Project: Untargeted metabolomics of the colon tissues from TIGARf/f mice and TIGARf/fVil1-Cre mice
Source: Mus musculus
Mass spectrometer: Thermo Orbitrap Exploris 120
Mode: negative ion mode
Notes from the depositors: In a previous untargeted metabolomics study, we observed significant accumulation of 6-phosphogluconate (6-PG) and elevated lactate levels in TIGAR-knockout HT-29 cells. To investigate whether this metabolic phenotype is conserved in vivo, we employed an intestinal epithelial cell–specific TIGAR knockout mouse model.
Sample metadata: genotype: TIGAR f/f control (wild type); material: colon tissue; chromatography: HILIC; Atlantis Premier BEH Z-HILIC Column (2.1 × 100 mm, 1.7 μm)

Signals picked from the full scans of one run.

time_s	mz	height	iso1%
239	288.9745	6.9e5	-
239	149.0455	4.5e5	-
239	507.1499	4.3e5	-
239	173.0932	2.2e6	-
239	99.0088	1.2e6	-
239	612.9190	6.4e5	-
239	596.9452	4.3e5	-
239	87.0087	1.3e6	-
239	332.0447	1.1e6	18
239	574.9631	9.1e5	-
239	824.9928	4.0e5	-
239	558.9892	3.9e5	-
239	323.0791	3.6e5	-
240	300.0396	8.9e5	-
240	367.1048	6.9e5	-
240	449.9482	5.1e5	-
240	333.0636	9.8e5	-
240	912.0508	4.4e5	-
240	787.0366	8.6e5	30
240	539.0033	5.4e5	-
240	289.0373	4.2e5	-
240	180.0595	3.1e6	-
240	105.0194	1.3e6	-
240	96.0203	4.8e5	-
240	248.9357	4.2e5	-
240	347.0839	3.2e5	-
241	335.0494	1.3e6	-
241	168.0181	1.2e6	-
241	662.0219	7.6e5	-
241	266.9463	9.1e5	-
241	287.9814	4.3e5	-
241	119.0351	6.7e5	-
241	166.0179	5.3e5	-
242	191.0197	1.8e6	-
242	119.9761	7.9e5	-
242	270.0653	5.6e5	-
242	433.9743	3.3e5	-
242	793.0911	3.6e5	-
242	537.0071	1.9e6	-
242	521.0332	7.2e5	-
243	80.9652	5.9e5	-
243	375.0398	5.7e5	-
243	761.1900	3.4e5	-
243	505.1060	2.9e6	14
243	125.0045	2.1e6	-
243	81.9531	7.8e5	-
243	270.0289	6.4e5	-
243	396.0182	4.7e5	-
243	646.0472	3.5e5	-
243	771.0623	3.4e5	-
243	272.0074	3.3e5	-
243	668.0768	3.2e5	-
243	630.1208	3.0e6	20
243	880.1498	1.6e6	27
243	411.9922	1.4e6	-
243	106.9809	1.1e6	-
243	244.9395	1.1e6	-
243	636.1756	8.1e5	-
243	886.2045	6.6e5	-
243	999.1094	5.3e5	-
244	874.0950	2.4e6	22
244	755.1353	2.0e6	28
244	226.9289	8.9e5	-
244	90.0446	5.1e5	-
244	250.0214	3.8e5	-
244	203.0866	2.6e6	-
244	87.0088	1.6e6	-
244	380.0910	1.1e6	-
244	376.0320	1.0e6	-
244	299.0217	9.2e5	-
244	1005.1640	4.2e5	-
244	511.1607	3.7e5	-
244	201.0710	1.8e6	18
244	147.0299	1.4e6	-
244	83.0138	4.1e5	-
245	319.0479	5.9e5	-
245	89.0374	4.3e5	-
245	130.0622	2.2e6	-
245	183.0663	5.5e5	-
245	119.9761	2.6e6	-
245	101.0244	2.0e6	-
245	277.0588	1.2e6	-
245	299.0876	4.6e5	-
245	72.9931	4.4e5	-
245	211.0394	3.2e5	-
246	75.0088	3.2e6	-
246	293.0328	1.4e6	-
246	339.0734	5.9e5	-
246	353.0890	4.1e5	-
246	449.9480	3.8e5	-
246	85.0295	3.7e5	-
246	147.0299	2.4e6	-
246	72.0091	1.2e6	-
246	73.0295	1.1e6	-
246	508.1288	7.9e5	-
246	142.9986	7.9e5	-
246	283.1136	4.5e5	-
246	574.9633	4.0e5	-
246	433.9740	3.7e5	-
246	309.0635	3.4e5	-
246	292.0846	3.2e5	-
246	596.9449	3.2e5	-
246	307.0671	9.1e5	-
246	99.0088	9.1e5	-
246	117.0194	7.3e5	-
246	114.0561	6.7e5	-
246	418.1826	4.3e5	-
246	129.0194	1.6e6	8
246	208.9849	1.4e6	-
246	83.0251	6.7e5	-
246	364.0914	6.4e5	-
246	272.9998	6.2e5	-
246	211.0013	6.1e5	-
246	116.0717	5.6e5	-
246	156.9909	5.4e5	-
246	362.1022	3.7e5	-
246	328.0111	3.5e5	-
246	507.1500	3.3e5	-
247	75.0088	2.8e6	-
247	72.0091	2.0e6	-
247	378.1036	1.2e6	15
247	173.0091	9.4e5	-
247	312.0371	7.9e5	-
247	326.0529	4.8e5	-
247	224.9589	4.2e5	-
247	287.0764	4.0e5	19
247	134.0472	3.9e5	-
247	113.0550	3.4e5	-
247	264.0337	3.2e5	-
247	383.1138	1.9e6	13
247	142.9986	1.4e6	-
247	282.0264	6.7e5	-
247	250.0181	5.3e5	-
247	281.0215	2.1e6	-
247	239.0773	8.0e5	-
247	149.0455	5.1e5	-
247	220.0075	4.3e5	-
247	430.1561	3.7e5	-
247	217.0029	3.4e5	-
247	306.0807	2.2e6	9
247	320.0963	1.3e6	10
247	159.0023	7.2e5	-
247	542.2202	7.1e5	-
247	130.0874	4.6e5	-
247	501.1935	4.4e5	-
247	219.0025	4.4e5	-
247	541.2363	4.0e5	-
247	304.0650	4.0e5	-
247	134.0472	3.4e5	-
247	282.9685	3.1e5	-
248	271.1024	3.2e6	7
248	119.0543	2.5e6	15
248	215.0649	1.3e6	-
248	230.0645	9.6e5	-
248	142.0200	8.3e5	-
248	260.0883	7.1e5	-
248	277.0633	4.3e5	-
248	119.0170	3.9e5	-
248	224.0653	3.1e5	-
248	170.0435	2.9e6	10
248	423.0969	1.5e6	-
248	341.0936	7.8e5	-
248	521.0741	3.3e5	-
248	429.0535	3.3e5	-
248	505.1003	1.8e6	-
248	402.9996	1.6e6	-
248	626.0432	1.1e6	-
248	587.1033	1.1e6	-
248	544.0404	9.8e5	-
248	708.0466	8.6e5	-
248	669.1067	8.3e5	-
248	462.0369	5.1e5	-
248	217.0030	4.4e5	-
248	511.0565	3.9e5	-
249	485.0031	2.4e6	-
249	206.0104	2.2e6	-
249	416.0524	1.6e6	-
249	580.0590	1.2e6	-
249	370.0162	1.0e6	-
249	534.0227	9.6e5	-
249	212.0653	7.7e5	-
249	790.0493	7.4e5	-
249	288.0136	6.6e5	-
249	320.9970	6.5e5	-
249	540.0778	4.6e5	-
249	813.0152	2.2e6	23
249	856.0783	1.6e6	29
249	334.0498	1.4e6	-
249	452.0196	1.3e6	-
249	616.0254	1.2e6	-
249	266.9945	1.1e6	-
249	698.0283	1.0e6	-
249	780.0313	9.1e5	-
249	938.0817	8.2e5	-
249	458.0738	5.6e5	-
249	307.9975	5.3e5	-
249	704.0835	4.6e5	-
249	376.0709	3.7e5	-
249	103.0401	3.5e5	-
249	498.0555	1.3e6	-
